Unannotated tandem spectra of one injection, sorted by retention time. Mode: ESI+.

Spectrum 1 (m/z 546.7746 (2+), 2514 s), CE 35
188.101: 3
205.024: 7
211.072: 3
342.216: 3
415.262: 62
416.280: 9
529.212: 7
537.823: 4
660.427: 5
672.428: 4
678.375: 100
679.471: 26
680.946: 3
748.341: 4
876.529: 11
877.691: 4
888.461: 52
889.568: 17

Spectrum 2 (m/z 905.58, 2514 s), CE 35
363.359: 24
564.379: 12
634.401: 25
701.527: 9
730.641: 55
757.247: 31
776.649: 21
788.335: 23
803.452: 34
804.281: 11
836.717: 21
846.411: 50
847.587: 39
864.190: 18
870.299: 89
876.718: 100
885.366: 13
894.250: 99

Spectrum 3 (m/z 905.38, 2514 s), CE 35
573.164: 14
616.887: 24
629.144: 32
765.461: 43
773.753: 31
775.573: 44
780.839: 98
782.716: 29
789.229: 24
809.494: 27
810.571: 15
835.314: 22
840.230: 16
844.036: 100
847.209: 45
861.772: 48
873.273: 43
876.332: 40

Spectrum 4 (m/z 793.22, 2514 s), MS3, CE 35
644.747: 3
677.146: 3
691.004: 7
691.796: 11
692.669: 3
700.960: 4
733.449: 3
748.680: 5
751.574: 4
754.373: 7
755.223: 5
757.600: 100
758.338: 7
763.722: 4
764.614: 5
771.935: 3
774.001: 28
775.183: 3

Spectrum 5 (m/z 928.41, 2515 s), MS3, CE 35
687.731: 2
752.040: 2
794.558: 3
813.097: 3
821.074: 12
827.213: 7
827.818: 3
849.710: 4
882.966: 3
898.238: 3
902.083: 7
905.340: 13
908.911: 100
909.936: 4
918.289: 3

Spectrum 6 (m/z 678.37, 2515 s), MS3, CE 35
316.080: 4
327.276: 5
417.033: 5
444.182: 8
458.304: 7
462.255: 45
476.321: 4
514.015: 10
532.145: 10
577.299: 4
601.336: 7
602.615: 5
616.390: 9
624.361: 6
634.303: 7
642.371: 37
643.630: 5
660.323: 100

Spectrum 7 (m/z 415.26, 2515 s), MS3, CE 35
183.152: 35
188.074: 12
205.028: 15
211.082: 100
318.218: 13
397.188: 6

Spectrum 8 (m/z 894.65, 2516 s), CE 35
510.111: 31
617.936: 21
631.457: 35
633.021: 35
647.348: 37
737.706: 28
765.913: 74
802.990: 38
829.304: 35
831.579: 24
837.883: 29
872.010: 31
875.343: 28
876.939: 29
877.948: 67
879.547: 100
880.517: 21
882.433: 25

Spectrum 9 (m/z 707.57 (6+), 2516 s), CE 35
431.966: 19
550.001: 31
583.057: 56
589.699: 14
620.696: 32
647.178: 100
733.841: 21
738.033: 100
794.582: 25
832.605: 53
865.370: 26
908.607: 27
983.569: 34
1880.461: 25
1935.995: 19
1982.103: 18
1992.499: 18
1997.510: 48

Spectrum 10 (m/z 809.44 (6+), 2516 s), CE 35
757.583: 26
771.018: 7
773.874: 63
787.374: 4
789.918: 9
790.540: 22
793.245: 100
844.272: 7
905.368: 5
908.784: 26
924.776: 6
928.441: 58
1919.432: 8
1922.534: 5
1933.767: 6
1947.800: 4
1984.755: 5
1992.616: 8

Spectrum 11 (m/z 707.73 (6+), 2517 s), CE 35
431.905: 19
507.036: 22
550.045: 29
583.140: 57
589.561: 11
620.788: 35
647.273: 91
733.905: 15
738.144: 100
794.646: 28
795.317: 14
832.678: 67
865.594: 26
908.735: 25
983.554: 24
984.285: 15
1970.550: 27
1979.846: 18

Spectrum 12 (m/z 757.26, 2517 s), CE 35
261.982: 33
501.485: 57
574.964: 90
586.534: 46
616.160: 38
624.095: 48
625.549: 100
682.548: 96
688.738: 36
705.959: 38
711.825: 44
713.468: 33
727.781: 92
728.790: 48
729.425: 97
738.964: 36
740.312: 48
743.676: 74

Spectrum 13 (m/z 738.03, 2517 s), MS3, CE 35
449.373: 24
454.326: 28
458.590: 32
463.590: 24
467.344: 100
468.463: 26
580.882: 33
589.691: 88
590.589: 25
591.886: 19
594.043: 18
595.882: 18
597.052: 25
608.346: 82
645.655: 24
654.235: 36
724.305: 30
728.097: 25

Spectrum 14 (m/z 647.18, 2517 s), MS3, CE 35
266.073: 6
364.450: 6
484.049: 5
501.431: 6
519.527: 24
520.719: 6
547.590: 8
564.541: 14
565.482: 6
582.977: 16
583.579: 5
591.473: 14
616.652: 6
629.739: 39
633.282: 12
633.984: 5
638.319: 100
639.161: 24

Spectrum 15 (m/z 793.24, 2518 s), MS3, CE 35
576.809: 8
669.584: 3
682.654: 4
687.869: 3
690.961: 16
691.662: 10
725.947: 4
737.533: 7
746.775: 3
754.854: 13
757.446: 100
758.236: 8
761.875: 6
764.345: 6
765.753: 6
773.670: 11
774.399: 8
775.949: 3

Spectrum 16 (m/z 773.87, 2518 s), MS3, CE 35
692.644: 2
701.032: 3
705.442: 3
728.533: 3
731.330: 4
737.677: 5
740.158: 11
740.901: 2
754.324: 11
757.544: 100
758.485: 4
762.247: 4

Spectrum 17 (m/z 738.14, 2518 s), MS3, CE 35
385.148: 17
444.551: 25
454.104: 19
462.494: 22
467.448: 55
468.350: 19
537.602: 24
542.149: 31
589.685: 39
609.452: 22
625.331: 66
627.541: 22
658.487: 16
665.574: 19
707.690: 100
709.636: 45
716.597: 75
727.774: 34

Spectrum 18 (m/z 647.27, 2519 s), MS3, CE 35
364.281: 5
382.476: 6
515.659: 9
519.433: 10
520.562: 6
564.442: 19
570.067: 8
582.991: 5
584.126: 6
612.551: 7
616.252: 9
625.469: 8
629.352: 8
630.010: 8
630.631: 9
633.247: 14
638.347: 100
639.056: 29

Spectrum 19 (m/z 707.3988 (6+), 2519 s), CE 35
431.763: 23
507.082: 24
549.915: 25
582.967: 53
620.803: 46
647.216: 100
738.136: 100
794.658: 33
795.280: 23
832.287: 28
832.943: 25
865.603: 20
908.382: 26
983.675: 45
1918.342: 21
1981.323: 27
1994.123: 37
1995.579: 41

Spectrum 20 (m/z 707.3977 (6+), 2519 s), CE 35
431.972: 17
506.970: 17
550.005: 20
583.077: 67
620.586: 29
647.066: 52
647.705: 38
738.202: 100
795.052: 32
832.488: 38
833.249: 18
865.608: 19
908.443: 14
909.181: 14
983.533: 17
984.211: 15
1997.982: 28
1999.730: 17

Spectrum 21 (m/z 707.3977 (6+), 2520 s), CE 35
431.943: 22
506.922: 13
550.025: 34
583.066: 51
589.719: 11
620.650: 25
647.211: 74
733.715: 17
738.081: 100
794.625: 23
795.344: 17
832.505: 44
865.920: 12
908.546: 26
983.563: 27
1963.654: 12
1981.826: 11
1986.772: 14

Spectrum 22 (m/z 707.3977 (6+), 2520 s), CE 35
432.023: 23
507.025: 27
549.911: 20
583.147: 63
620.487: 17
621.176: 34
647.320: 100
737.828: 61
738.456: 59
794.644: 36
795.369: 18
832.429: 37
833.072: 29
908.642: 25
983.696: 30
1944.243: 22
1945.685: 25
1956.927: 17

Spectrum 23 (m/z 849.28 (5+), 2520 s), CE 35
589.635: 12
650.826: 12
867.178: 9
916.381: 22
933.570: 18
965.480: 36
998.557: 39
1016.694: 9
1021.627: 14
1022.357: 100
1103.696: 22
1177.662: 13
1178.664: 10
1920.758: 14
1965.227: 9
1975.149: 9
1976.997: 13
1984.271: 9

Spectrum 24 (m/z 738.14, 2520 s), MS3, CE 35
403.929: 25
454.299: 21
461.448: 23
467.331: 100
472.756: 20
506.324: 24
541.438: 24
567.716: 25
589.686: 39
604.372: 21
624.098: 31
632.508: 21
644.806: 22
674.596: 38
705.108: 18
707.539: 36
713.997: 41
727.623: 69

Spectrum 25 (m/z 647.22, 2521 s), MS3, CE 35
254.325: 7
382.084: 5
501.349: 13
519.280: 16
520.380: 5
551.695: 9
562.468: 6
564.492: 16
568.923: 7
569.848: 6
582.886: 17
583.919: 11
616.674: 8
617.281: 6
625.298: 9
629.667: 39
638.300: 100
639.140: 43

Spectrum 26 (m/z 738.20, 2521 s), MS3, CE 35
226.119: 22
355.295: 26
372.324: 24
454.564: 40
467.739: 100
542.324: 22
565.520: 20
590.404: 17
604.206: 34
625.029: 53
664.372: 20
679.615: 40
683.816: 30
689.584: 35
708.346: 93
719.292: 28
727.786: 20
728.387: 31

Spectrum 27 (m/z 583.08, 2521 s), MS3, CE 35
209.122: 21
339.236: 34
355.246: 13
357.524: 17
367.387: 20
401.070: 21
420.257: 18
438.275: 7
456.374: 10
483.591: 17
492.902: 26
500.407: 30
519.984: 38
521.610: 25
550.697: 30
567.807: 55
571.574: 100
573.963: 52

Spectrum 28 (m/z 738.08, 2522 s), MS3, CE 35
386.338: 43
454.408: 96
467.423: 100
540.983: 36
567.888: 68
581.445: 36
583.703: 44
589.582: 53
603.382: 41
608.393: 41
609.362: 39
625.351: 67
651.562: 67
689.582: 38
697.538: 40
704.354: 40
723.512: 56
729.113: 50

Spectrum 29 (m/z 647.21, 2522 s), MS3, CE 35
364.459: 6
382.357: 8
498.121: 9
519.403: 25
527.872: 5
534.274: 5
546.563: 5
547.592: 10
564.552: 10
573.650: 8
582.994: 13
612.232: 7
629.375: 10
630.071: 9
631.063: 6
633.066: 5
638.237: 100
639.140: 13

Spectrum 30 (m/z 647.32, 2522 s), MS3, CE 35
519.456: 20
520.525: 6
546.173: 8
564.450: 12
568.922: 13
570.182: 21
578.406: 6
583.281: 28
584.078: 9
591.520: 7
617.292: 7
620.938: 9
621.902: 8
629.383: 33
630.080: 19
633.427: 23
637.934: 49
638.610: 100

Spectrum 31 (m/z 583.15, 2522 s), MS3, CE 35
355.469: 15
365.304: 13
503.631: 9
507.215: 30
519.502: 9
521.331: 14
526.597: 25
529.207: 9
531.171: 30
534.585: 9
545.575: 16
549.954: 17
556.117: 12
562.539: 9
568.096: 20
571.361: 100
573.517: 100
574.415: 50

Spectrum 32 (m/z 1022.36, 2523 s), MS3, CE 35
647.310: 29
909.281: 11
918.741: 11
941.734: 13
961.638: 13
964.946: 40
966.063: 33
973.090: 27
984.480: 28
992.344: 15
998.107: 17
998.754: 19
1002.613: 13
1004.239: 18
1006.714: 14
1007.571: 23
1010.203: 100
1011.199: 35

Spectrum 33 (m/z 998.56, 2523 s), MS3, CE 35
718.704: 28
803.582: 45
847.879: 27
884.140: 45
892.159: 32
899.998: 26
910.693: 47
929.715: 30
930.654: 33
941.865: 39
949.630: 41
954.807: 45
955.840: 56
960.310: 32
961.219: 81
966.179: 79
983.248: 100
987.158: 80

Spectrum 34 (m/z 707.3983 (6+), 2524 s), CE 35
431.912: 16
506.948: 12
549.754: 13
550.400: 11
582.941: 41
583.597: 13
620.770: 33
647.226: 75
738.164: 100
794.642: 16
832.489: 49
865.489: 20
983.602: 23
984.340: 16
1973.106: 20
1981.006: 14
1984.467: 22
1991.808: 14

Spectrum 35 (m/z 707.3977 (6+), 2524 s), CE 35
431.904: 25
550.014: 29
582.919: 53
620.818: 29
646.985: 51
647.611: 38
738.067: 92
832.586: 65
908.583: 35
984.058: 31
1901.963: 100
1948.382: 25
1960.784: 28
1970.217: 26
1988.647: 85
1990.078: 46
1996.817: 31
1998.719: 79

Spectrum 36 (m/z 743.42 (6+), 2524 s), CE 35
550.064: 37
573.816: 27
583.023: 92
620.711: 67
647.276: 100
650.758: 41
696.228: 62
731.767: 26
781.321: 46
791.401: 96
865.813: 64
866.484: 39
903.536: 68
904.185: 43
916.687: 33
936.741: 29
1950.460: 46
1978.311: 37

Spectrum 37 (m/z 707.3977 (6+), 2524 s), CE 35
431.802: 24
549.963: 43
583.023: 58
620.771: 27
647.255: 77
738.134: 100
794.889: 35
832.522: 54
865.910: 19
908.480: 18
983.564: 28
1914.851: 21
1962.199: 19
1969.949: 20
1973.332: 74
1978.666: 35
1979.841: 64
1999.837: 26

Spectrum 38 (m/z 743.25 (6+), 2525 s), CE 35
583.025: 57
620.748: 46
646.982: 41
647.793: 23
696.241: 34
787.001: 26
791.287: 50
865.791: 35
903.747: 47
1924.293: 100
1952.360: 24
1962.902: 25
1964.023: 26
1965.783: 26
1970.412: 51
1971.844: 28
1987.597: 30
1988.608: 33

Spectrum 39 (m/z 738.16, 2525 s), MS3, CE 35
467.258: 57
467.950: 20
541.421: 31
567.821: 36
572.663: 17
589.523: 43
608.270: 22
609.735: 17
652.944: 28
654.137: 30
676.449: 30
683.464: 24
707.121: 23
707.727: 43
709.671: 28
713.936: 100
728.047: 18
729.416: 20

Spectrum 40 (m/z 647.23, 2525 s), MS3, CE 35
254.160: 8
436.393: 5
447.924: 5
501.642: 5
519.502: 26
520.144: 6
527.224: 5
564.642: 7
582.978: 6
608.534: 7
615.869: 5
617.608: 13
629.302: 25
630.077: 37
632.944: 11
633.562: 10
638.303: 100
639.054: 21

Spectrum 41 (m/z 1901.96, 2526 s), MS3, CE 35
698.333: 3
1664.189: 2
1672.653: 5
1712.860: 10
1793.552: 3
1810.550: 5
1829.035: 3
1830.218: 26
1836.515: 8
1843.876: 4
1846.549: 100
1869.489: 3
1876.056: 3
1879.157: 4
1882.744: 21
1890.536: 6
1891.554: 2
1896.691: 4

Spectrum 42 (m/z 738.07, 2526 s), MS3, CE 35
458.352: 14
459.264: 24
462.524: 11
467.524: 100
469.340: 13
550.570: 10
568.003: 60
589.793: 36
590.560: 17
591.699: 13
650.597: 25
653.168: 10
654.029: 16
659.443: 11
674.273: 13
689.541: 23
699.813: 27
713.639: 11

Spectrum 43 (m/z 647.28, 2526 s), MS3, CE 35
211.138: 8
231.244: 6
240.347: 9
459.582: 5
505.013: 9
519.320: 26
520.357: 5
541.229: 5
549.651: 4
565.709: 6
569.840: 20
581.678: 11
607.058: 7
630.465: 4
633.781: 13
637.775: 31
638.822: 100
639.700: 8

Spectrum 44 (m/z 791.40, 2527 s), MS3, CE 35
343.480: 13
414.362: 9
451.349: 14
464.566: 14
471.303: 11
489.462: 10
514.694: 19
522.450: 8
574.251: 51
654.536: 12
659.923: 18
696.611: 35
752.313: 22
758.241: 37
770.074: 21
779.154: 19
781.546: 14
782.310: 100

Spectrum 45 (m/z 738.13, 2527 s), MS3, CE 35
227.252: 19
355.284: 21
449.586: 28
458.411: 100
467.226: 72
467.875: 39
471.472: 24
487.369: 19
589.913: 79
590.637: 40
608.439: 26
626.018: 34
654.287: 35
709.124: 46
713.633: 19
716.065: 37
727.434: 23
729.650: 19

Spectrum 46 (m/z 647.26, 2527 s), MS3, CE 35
231.170: 9
498.508: 8
501.235: 12
519.400: 12
520.579: 10
542.157: 6
562.278: 8
564.453: 11
568.989: 6
569.892: 17
576.103: 12
583.141: 13
624.939: 6
625.820: 10
629.012: 10
630.391: 24
638.176: 100
639.382: 10

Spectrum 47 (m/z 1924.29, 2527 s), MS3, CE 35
1837.575: 31
1842.465: 15
1843.301: 44
1844.728: 100
1848.440: 45
1857.763: 20
1860.808: 5
1861.863: 4
1867.072: 4
1883.717: 5
1886.413: 9
1894.924: 4
1897.270: 15
1899.311: 7
1906.679: 7
1909.158: 52
1912.366: 4
1920.618: 30

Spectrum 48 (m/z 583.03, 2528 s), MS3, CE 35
365.445: 32
370.243: 23
407.993: 12
454.572: 9
505.513: 18
506.768: 50
519.468: 25
526.049: 31
540.036: 39
544.648: 72
545.771: 33
550.260: 20
556.794: 33
557.796: 9
564.829: 10
567.840: 16
571.061: 100
574.154: 71

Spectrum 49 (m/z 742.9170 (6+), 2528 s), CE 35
583.037: 70
620.865: 70
647.225: 84
650.626: 35
696.194: 71
791.193: 45
791.808: 49
865.863: 67
903.681: 77
916.361: 56
1054.549: 34
1963.983: 37
1964.625: 41
1965.726: 100
1969.088: 69
1973.082: 32
1981.244: 75
1999.544: 39

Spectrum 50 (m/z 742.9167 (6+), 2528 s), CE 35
550.018: 26
583.126: 74
620.647: 42
646.930: 35
647.610: 30
696.122: 37
781.195: 26
791.389: 79
865.851: 65
903.710: 52
916.201: 29
965.440: 34
1969.027: 25
1976.677: 25
1991.713: 29
1992.900: 28
1993.761: 25
1996.440: 100

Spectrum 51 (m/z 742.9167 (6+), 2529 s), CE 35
549.952: 22
582.935: 41
620.701: 37
647.059: 31
647.681: 21
696.733: 15
791.475: 44
865.865: 36
903.697: 44
916.469: 22
936.593: 15
965.308: 18
1905.425: 36
1963.948: 19
1974.939: 100
1987.217: 58
1994.432: 38
1996.083: 33

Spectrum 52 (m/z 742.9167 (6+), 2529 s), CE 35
549.929: 38
582.881: 56
620.810: 65
647.173: 92
650.803: 43
696.177: 50
791.359: 74
865.825: 77
903.585: 59
916.395: 41
936.521: 38
965.519: 48
1814.873: 31
1944.888: 29
1971.192: 81
1986.926: 50
1997.289: 70
1998.402: 100

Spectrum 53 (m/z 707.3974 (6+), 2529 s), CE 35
431.769: 20
550.074: 16
582.948: 35
620.581: 17
647.223: 79
733.884: 18
738.109: 97
794.831: 32
832.528: 50
865.640: 20
908.390: 13
983.763: 31
1909.370: 14
1922.237: 16
1923.388: 32
1990.747: 30
1996.865: 33
1999.412: 100

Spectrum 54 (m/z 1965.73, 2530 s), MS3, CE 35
1792.934: 8
1852.519: 12
1863.103: 57
1872.233: 14
1898.964: 18
1908.797: 12
1915.326: 17
1916.174: 12
1918.927: 19
1923.775: 47
1929.694: 11
1932.258: 10
1943.618: 10
1944.996: 20
1951.902: 100
1955.825: 29
1958.697: 12
1962.327: 28

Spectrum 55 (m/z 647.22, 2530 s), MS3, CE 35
364.174: 6
382.558: 22
483.070: 11
489.342: 8
501.565: 7
553.121: 12
554.699: 12
564.439: 18
569.454: 9
583.050: 15
621.105: 21
624.772: 23
629.294: 10
630.213: 18
633.055: 6
638.382: 100
639.224: 31
640.721: 9

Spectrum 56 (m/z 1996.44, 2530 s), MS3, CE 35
1812.874: 7
1872.704: 6
1880.639: 15
1904.960: 4
1910.738: 6
1934.477: 22
1935.732: 6
1948.878: 27
1969.170: 22
1972.540: 5
1975.227: 10
1977.649: 8
1979.342: 33
1984.112: 100
1987.057: 15
1989.754: 23
1992.151: 8
1993.006: 9

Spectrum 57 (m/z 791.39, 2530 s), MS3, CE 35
402.860: 20
437.507: 22
454.500: 31
508.637: 70
580.631: 26
627.419: 69
647.777: 28
670.801: 53
674.618: 22
680.552: 39
699.144: 76
709.560: 51
719.003: 33
731.773: 100
746.951: 53
770.358: 75
771.998: 44
782.838: 55

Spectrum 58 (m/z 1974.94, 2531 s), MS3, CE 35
1804.221: 9
1910.635: 6
1915.151: 14
1918.066: 16
1931.286: 100
1934.793: 10
1939.095: 16
1939.936: 24
1940.653: 14
1946.010: 16
1946.923: 56
1951.268: 25
1952.172: 10
1962.676: 15
1963.686: 12
1966.286: 16
1967.812: 10
1972.380: 21

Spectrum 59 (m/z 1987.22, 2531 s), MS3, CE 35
1828.298: 12
1863.527: 38
1902.677: 7
1906.954: 13
1913.468: 17
1915.964: 28
1934.129: 10
1947.122: 15
1952.250: 7
1958.109: 41
1961.681: 7
1968.482: 52
1969.086: 51
1972.717: 19
1973.389: 9
1978.693: 100
1980.369: 13
1982.546: 26

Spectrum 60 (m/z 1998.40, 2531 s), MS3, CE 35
1820.849: 6
1873.293: 23
1895.056: 7
1950.854: 7
1957.962: 9
1959.820: 12
1961.799: 15
1973.479: 13
1975.079: 15
1978.751: 63
1980.570: 7
1983.844: 6
1985.182: 8
1985.802: 100
1986.632: 9
1988.403: 20
1991.682: 39
1992.365: 48

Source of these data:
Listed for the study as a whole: food metagenome, blank sample
Instrument: LTQ-FT (Thermo Fisher Scientific)
Sample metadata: organism: food metagenome; food: Cheese (Parmesan)
Title: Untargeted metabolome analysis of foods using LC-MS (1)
